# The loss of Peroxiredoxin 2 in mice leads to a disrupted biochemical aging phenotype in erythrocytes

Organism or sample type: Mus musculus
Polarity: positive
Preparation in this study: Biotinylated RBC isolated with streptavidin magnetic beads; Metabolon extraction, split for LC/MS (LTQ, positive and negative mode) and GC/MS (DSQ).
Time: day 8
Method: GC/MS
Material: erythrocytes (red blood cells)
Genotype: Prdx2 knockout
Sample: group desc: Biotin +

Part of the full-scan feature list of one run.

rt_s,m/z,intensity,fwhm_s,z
415,277.8,1.1e5,2,1
415,69.1,1.0e5,4,-
415,149.2,9.6e4,1,-
415,202.5,9.3e4,1,-
415,217.0,8.0e4,1,-
415,117.0,7.0e4,1,-
415,101.0,5.9e4,1,-
415,203.4,1.7e5,1,-
415,59.1,1.7e5,2,-
415,133.2,1.7e5,2,1
415,132.1,8.0e4,1,-
415,55.2,7.1e4,2,-
415,56.1,7.1e4,1,-
415,148.9,6.6e4,1,-
415,240.3,2.3e5,1,-
415,72.1,2.3e5,2,-
415,191.1,9.6e4,7,-
415,182.1,8.4e4,1,-
415,58.1,7.9e4,2,-
415,84.1,6.8e4,2,-
415,167.1,6.6e4,1,-
415,57.1,6.5e4,2,-
415,98.1,5.9e4,1,-
416,61.1,6.1e4,2,-
416,112.9,1.1e5,2,-
417,209.1,8.1e4,6,-
417,215.3,9.1e4,1,-
418,221.2,9.8e4,1,-
418,198.2,7.1e4,2,-
418,68.9,7.6e4,2,-
420,120.1,7.4e4,2,-
420,96.0,5.9e4,4,-
421,146.6,1.5e5,2,-
421,209.2,7.8e4,2,-
421,74.2,1.2e5,3,-
422,172.2,1.1e5,1,-
422,215.9,1.0e5,2,-
422,126.0,9.7e4,1,-
422,98.3,8.7e4,1,-
422,58.1,1.3e5,1,-
422,100.0,1.2e5,2,-
422,117.1,1.2e5,1,-
422,217.3,8.9e4,1,-
422,149.1,7.8e4,3,-
422,115.1,6.8e4,1,-
422,192.1,6.5e4,1,-
423,86.1,6.0e4,1,-
423,76.1,9.1e4,3,-
423,146.4,8.3e4,3,-
423,68.5,7.9e4,2,-
425,155.2,7.1e4,2,-
425,99.2,6.5e4,2,-
425,71.1,6.5e4,1,-
425,69.1,1.6e5,4,-
426,111.3,9.2e4,2,-
426,54.1,7.8e4,1,-
426,192.2,7.1e4,2,-
426,96.1,2.3e5,2,-
426,56.1,1.8e5,2,-
426,111.0,1.4e5,2,-
426,296.2,7.8e4,1,-
426,120.2,7.3e4,2,-
426,68.2,6.3e4,1,-
426,97.1,5.9e4,2,-
426,75.1,2.1e5,3,-
427,131.0,7.2e4,2,-
427,292.2,6.7e4,1,-
427,219.1,2.4e5,2,-
427,291.4,1.5e5,1,-
427,100.1,9.0e4,1,-
427,116.2,7.4e4,1,-
427,133.1,7.3e4,2,-
427,281.1,1.1e5,1,-
427,221.2,1.0e5,2,-
427,117.2,9.9e4,2,-
427,59.2,8.8e4,2,-
427,57.1,7.2e4,4,-
427,58.2,7.1e4,1,-
428,85.3,6.6e4,2,-
428,206.1,1.0e5,2,-
429,209.1,7.9e4,3,-
431,69.0,9.8e4,2,-
431,206.4,8.3e4,3,-
431,193.2,6.0e4,3,-
431,205.7,6.6e4,2,-
431,191.0,6.5e4,2,-
432,76.8,1.2e5,3,-
432,86.0,6.9e4,1,-
434,96.0,5.9e4,1,-
435,209.1,7.9e4,3,-
435,76.1,7.6e4,2,-
435,148.1,9.2e4,6,-
435,146.6,1.1e5,4,-
436,191.2,7.9e4,3,-
436,112.2,1.1e5,1,-
436,96.1,7.7e4,3,-
437,58.2,9.7e4,2,-
439,133.0,7.5e4,2,-
440,269.3,6.9e4,2,-
441,86.1,9.8e4,2,-
442,206.1,8.0e4,2,-
442,74.0,6.9e4,2,-
443,209.2,8.6e4,3,-
443,72.1,9.3e4,4,-
444,148.3,1.1e5,2,-
444,188.1,7.7e4,2,-
445,148.1,1.2e5,5,-
445,125.2,1.1e5,1,-
445,56.1,8.8e4,1,-
445,95.9,7.0e4,3,-
445,74.4,6.7e4,2,-
445,70.0,6.2e4,1,-
446,66.0,8.5e4,1,-
446,72.2,1.2e5,3,-
446,191.1,7.4e4,4,-
446,192.3,5.9e4,2,-
448,206.6,1.7e5,2,-
448,131.0,6.3e4,2,-
449,55.1,7.4e4,2,-
449,206.2,7.3e4,3,-
450,208.1,1.2e5,5,-
450,74.3,9.4e4,1,-
450,280.8,7.2e4,3,-
450,56.2,6.5e4,1,-
451,148.1,1.0e5,4,-
451,149.1,6.2e4,3,-
453,72.2,1.0e5,2,-
453,209.2,8.9e4,2,1
453,145.9,6.1e4,2,-
454,206.6,1.1e5,2,-
454,96.1,8.3e4,3,-
456,281.2,1.1e5,2,-
456,132.8,7.0e4,2,-
456,51.0,6.0e4,2,-
458,72.1,9.8e4,7,-
458,193.2,6.7e4,3,-
459,133.0,9.4e4,2,-
460,188.2,1.2e5,1,-
460,59.1,8.5e4,2,-
460,230.4,6.3e4,1,-
460,144.3,6.3e4,1,-
460,230.1,2.1e5,1,-
461,209.1,7.9e4,4,-
461,163.1,1.7e5,2,1
461,206.6,1.6e5,1,-
462,117.1,6.6e4,2,-
463,149.2,7.5e4,2,-
463,221.2,6.1e4,2,-
463,281.2,1.2e5,2,-
463,191.1,9.6e4,2,-
463,74.0,8.5e4,2,-
463,120.1,6.7e4,1,-
465,71.1,1.8e5,1,-
465,72.2,1.5e5,3,-
465,58.2,7.4e4,2,-
465,56.2,6.1e4,1,-
465,124.2,8.2e4,1,-
465,147.6,6.8e4,3,-
466,281.1,2.5e5,2,1
466,146.5,1.3e5,2,-
466,206.3,9.1e4,1,-
466,283.2,8.7e4,1,-
466,96.0,6.8e4,2,-
466,66.1,6.5e4,2,-
469,150.3,9.4e4,1,-
469,151.2,9.8e4,2,-
469,146.1,8.6e4,3,-
470,90.1,2.1e5,1,-
470,104.1,1.7e5,1,-
470,78.2,1.6e5,2,-
470,208.1,1.4e5,3,-
470,79.2,1.3e5,1,-
470,76.1,1.2e5,3,-
470,133.4,1.1e5,2,-
470,103.1,1.0e5,2,-
470,51.1,8.3e4,1,-
470,55.1,2.1e5,2,-
470,133.1,1.8e5,2,-
470,191.2,1.7e5,2,-
470,72.2,1.5e5,3,-
470,69.0,1.1e5,2,-
470,106.0,1.0e5,1,-
470,134.0,9.3e4,1,-
470,115.0,9.2e4,1,-
470,132.7,8.9e4,2,-
470,89.1,8.9e4,2,-
470,221.4,7.9e4,2,-
470,308.0,7.8e4,2,-
470,119.2,7.5e4,2,-
470,118.6,7.4e4,2,-
470,56.1,7.1e4,2,-
470,284.1,6.5e4,1,-
470,71.2,6.4e4,4,-
470,117.3,6.0e4,3,-
470,59.2,5.9e4,3,-
470,249.1,5.9e4,2,1
470,77.9,1.9e5,2,-
470,369.2,1.8e5,1,1
470,285.1,1.4e5,1,1
470,267.3,1.1e5,1,-
